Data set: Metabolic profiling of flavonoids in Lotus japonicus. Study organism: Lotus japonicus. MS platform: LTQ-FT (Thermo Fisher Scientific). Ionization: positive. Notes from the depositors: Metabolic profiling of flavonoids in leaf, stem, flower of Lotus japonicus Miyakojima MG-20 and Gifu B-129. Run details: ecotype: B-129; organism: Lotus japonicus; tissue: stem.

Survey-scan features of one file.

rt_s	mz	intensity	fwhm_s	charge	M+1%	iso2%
426	613.1583	2.1e4	5	-	-	-
426	475.0743	1.6e4	5	-	-	-
426	443.1368	1.4e4	5	-	-	-
426	696.2009	1.3e4	5	-	-	-
426	566.1742	9.7e3	5	-	-	-
426	459.1018	8.8e3	5	-	-	-
427	308.0005	1.3e4	4	-	-	-
427	800.2662	1.2e4	4	-	-	-
427	742.2600	9.9e3	6	-	-	-
427	821.1949	8.5e3	6	-	-	-
428	351.0687	8.8e3	5	-	-	-
429	622.2183	2.8e4	6	1	26	26
429	744.0819	2.4e4	8	1	30	-
429	441.1106	2.2e4	5	-	-	-
429	361.1160	1.6e4	6	-	-	-
429	881.3232	1.5e4	6	-	-	-
429	445.1859	1.2e4	4	-	-	-
429	330.1393	1.2e4	8	-	-	-
429	274.1396	1.1e4	5	-	-	-
429	643.1476	1.0e4	9	-	-	-
429	484.1159	9.9e3	4	-	-	-
430	332.0585	2.5e4	5	2	48	-
430	414.1605	2.2e4	4	-	-	-
430	371.1131	2.0e4	4	-	-	-
430	459.2084	1.8e4	4	-	-	-
430	367.1168	1.3e4	4	-	-	-
430	332.0557	1.2e4	5	-	-	-
430	221.3742	8.4e3	4	-	-	-
430	475.1646	8.2e3	5	-	-	-
431	645.1636	2.3e4	7	1	31	-
431	629.1895	2.3e4	8	1	32	-
431	662.2131	1.3e4	7	-	-	-
431	627.1738	1.2e4	9	-	-	-
431	328.1236	9.8e3	6	-	-	-
432	482.0983	3.5e4	4	1	26	39
432	1088.3066	2.1e4	5	-	-	-
432	340.1237	1.7e4	6	-	-	-
432	201.1230	1.5e4	8	-	-	-
432	338.1013	1.5e4	4	-	-	-
432	361.0531	8.6e3	7	-	-	-
433	650.2133	1.4e4	6	-	-	-
433	241.0523	1.2e4	8	2	37	-
433	1086.2911	1.2e4	4	-	-	-
434	241.0537	2.6e4	6	2	17	-
435	338.1014	1.3e4	5	-	-	-
436	201.1232	1.6e4	6	-	-	-
438	782.2551	1.4e4	11	1	29	-
438	803.1845	1.0e4	10	1	38	-
439	787.2105	1.4e4	10	1	27	-
440	307.0830	2.5e4	14	-	-	-
440	882.3074	1.4e4	8	1	37	-
442	460.2021	1.4e4	14	-	-	-
446	366.2848	1.8e4	13	1	22	-
446	249.2058	1.1e4	34	-	-	-
448	308.0003	1.4e4	6	-	-	-
449	812.9894	2.4e4	23	-	-	-
449	815.9903	1.9e4	23	-	-	-
450	640.0727	8.2e3	19	-	-	-
453	813.9931	8.6e3	17	-	-	-
455	818.9809	3.0e4	23	1	34	36
455	235.1802	1.6e4	16	-	-	-
456	376.0379	2.1e4	28	-	-	-
456	309.9974	1.4e4	19	1	22	30
457	378.0349	1.9e4	107	-	-	-
457	817.9874	1.9e4	22	-	-	-
458	308.0004	1.3e4	11	-	-	-
461	235.1803	1.6e4	17	-	-	-
461	674.1299	9.7e3	20	-	-	-
465	309.9975	1.3e4	10	-	-	-
470	376.0378	1.8e4	16	1	21	-
470	308.0003	1.7e4	14	-	-	-
474	249.2058	8.7e3	18	-	-	-
475	309.9975	1.4e4	23	-	-	-
480	235.1802	1.2e4	18	-	-	-
482	308.0003	1.3e4	7	-	-	-
489	376.0378	1.5e4	62	-	-	-
495	309.9973	1.1e4	4	-	-	-
496	249.2058	9.4e3	16	-	-	-
501	235.1801	9.9e3	12	1	22	-
503	249.2058	8.7e3	23	-	-	-
511	309.9975	1.1e4	57	-	-	-
513	482.1072	9.6e3	28	-	-	-
516	235.1803	1.2e4	27	-	-	-
521	308.0004	1.1e4	49	-	-	-
537	308.0004	1.1e4	15	-	-	-
544	235.1803	1.1e4	8	1	14	-
545	378.0349	1.4e4	43	-	-	-
545	249.2058	9.2e3	30	-	-	-
549	308.0004	1.1e4	15	-	-	-
553	235.1802	1.0e4	11	-	-	-
563	309.9974	1.0e4	16	-	-	-
565	235.1802	1.1e4	12	-	-	-
573	235.1802	8.7e3	8	1	25	-
578	249.2058	9.2e3	30	-	-	-
579	309.9974	1.1e4	38	-	-	-
593	308.0003	1.1e4	8	1	15	-
594	249.2058	9.3e3	19	1	16	-
595	235.1802	9.8e3	22	1	19	-
599	814.9866	8.3e3	20	-	-	-
603	816.9836	8.7e3	19	-	-	-
607	624.2340	2.0e4	4	-	-	-
607	629.1894	1.5e4	4	1	22	-
608	607.2073	9.3e3	4	-	-	-
609	201.1233	1.0e4	4	-	-	-
610	809.3956	2.6e4	8	-	-	-
610	371.1131	8.9e3	4	-	-	-
616	308.0004	1.1e4	25	-	-	-
616	1140.6527	9.5e3	138	-	-	-
620	235.1803	8.6e3	20	-	-	-
623	615.1743	3.1e4	9	1	21	11
626	1139.6494	1.5e4	144	-	-	-
627	249.2058	9.4e3	33	-	-	-
636	308.0004	1.1e4	18	-	-	-
637	235.1803	9.8e3	19	1	14	-
638	309.9974	1.1e4	24	-	-	-
646	249.2058	8.9e3	13	-	-	-
651	438.9802	1.9e4	34	-	-	-
652	540.6119	1.8e4	20	3	78	-
652	308.0004	1.2e4	17	-	-	-
654	309.9973	1.1e4	4	-	-	-
655	437.9724	2.0e4	28	-	-	-
655	308.0210	8.4e3	16	-	-	-
656	407.0430	1.0e4	25	1	13	-
657	446.9745	1.2e4	33	1	15	-
658	309.9973	1.2e4	4	-	-	-
660	409.0191	1.4e4	33	-	-	-
661	309.9975	1.3e4	24	-	-	-
661	308.0004	1.2e4	17	1	17	-
664	376.0378	1.5e4	40	1	21	-
664	235.1803	1.0e4	22	-	-	-
665	249.2058	8.5e3	11	-	-	-
676	235.1802	1.0e4	12	1	17	-
678	816.9837	3.4e4	69	-	-	-
683	817.9875	1.0e4	70	-	-	-
683	249.2058	9.4e3	18	-	-	-
688	812.9895	1.5e4	68	1	33	-
689	814.9867	3.4e4	69	1	32	-
689	818.9809	1.8e4	69	-	-	-
689	309.9974	1.1e4	9	-	-	-
695	446.9745	1.3e4	18	-	-	-
696	438.9802	2.5e4	19	-	-	-
697	409.0191	1.7e4	22	-	-	-
697	437.9725	1.6e4	20	-	-	-
697	407.0430	1.3e4	14	1	18	-
697	308.0004	1.2e4	16	-	-	-
698	381.1324	1.7e4	15	-	-	-
698	448.9713	8.1e3	18	-	-	-
700	308.0210	1.2e4	16	-	-	-
701	376.0379	1.6e4	43	-	-	-
704	309.9974	1.1e4	14	-	-	-
704	249.2058	1.1e4	8	-	-	-
705	378.0349	1.6e4	129	1	18	-
705	235.1803	1.1e4	29	-	-	-
708	249.2057	1.0e4	11	-	-	-
709	309.9974	1.1e4	20	-	-	-
712	308.0003	1.0e4	10	-	-	-
716	378.0348	1.3e4	7	-	-	-
725	271.1878	8.4e3	26	1	16	-
726	249.2058	9.3e3	11	-	-	-
727	308.0003	1.0e4	12	-	-	-
727	235.1803	9.7e3	14	-	-	-
727	332.0949	9.3e3	6	-	-	-
732	376.0378	1.4e4	12	-	-	-
732	332.0950	1.2e4	5	1	11	-
733	249.2058	1.0e4	12	-	-	-
738	308.0004	1.1e4	18	-	-	-
739	271.1876	9.4e3	6	-	-	-
740	322.1063	1.2e4	7	-	-	-
745	378.0349	1.5e4	47	-	-	-
745	309.9975	1.0e4	22	-	-	-
745	271.1877	8.7e3	14	-	-	-
748	322.1064	3.4e4	8	1	13	-
752	1139.6496	1.5e4	66	-	-	-
752	308.0004	1.2e4	13	-	-	-
752	333.0598	1.2e4	8	-	-	-
752	309.9974	9.7e3	7	-	-	-
756	1140.6528	1.0e4	53	1	38	-
756	235.1803	9.8e3	15	1	21	-
762	306.5798	2.3e4	9	2	41	-
762	306.5773	1.1e4	11	2	24	-
763	308.0004	9.6e3	4	-	-	-
764	309.9974	1.2e4	14	1	15	33
768	333.0603	2.2e4	17	-	-	-
771	333.0603	2.2e4	8	-	-	-
771	643.2057	1.7e4	7	-	-	-
771	317.0953	1.3e4	13	-	-	-
771	357.0269	9.2e3	30	-	-	-
772	349.0326	1.3e4	23	-	-	-
772	308.0004	1.2e4	10	-	-	-
775	376.0379	1.7e4	59	-	-	-
777	279.1548	1.3e4	14	-	-	-
777	309.9975	1.2e4	16	-	-	-
780	333.0604	1.5e4	4	-	-	-
781	309.9974	1.0e4	11	-	-	-
783	782.2551	1.5e4	11	1	30	-
785	896.3230	1.8e4	9	1	43	-
785	308.0004	1.1e4	10	-	-	-
786	787.2105	1.1e4	10	1	31	-
788	249.2058	8.5e3	11	-	-	-
790	380.3005	2.7e4	13	1	20	-
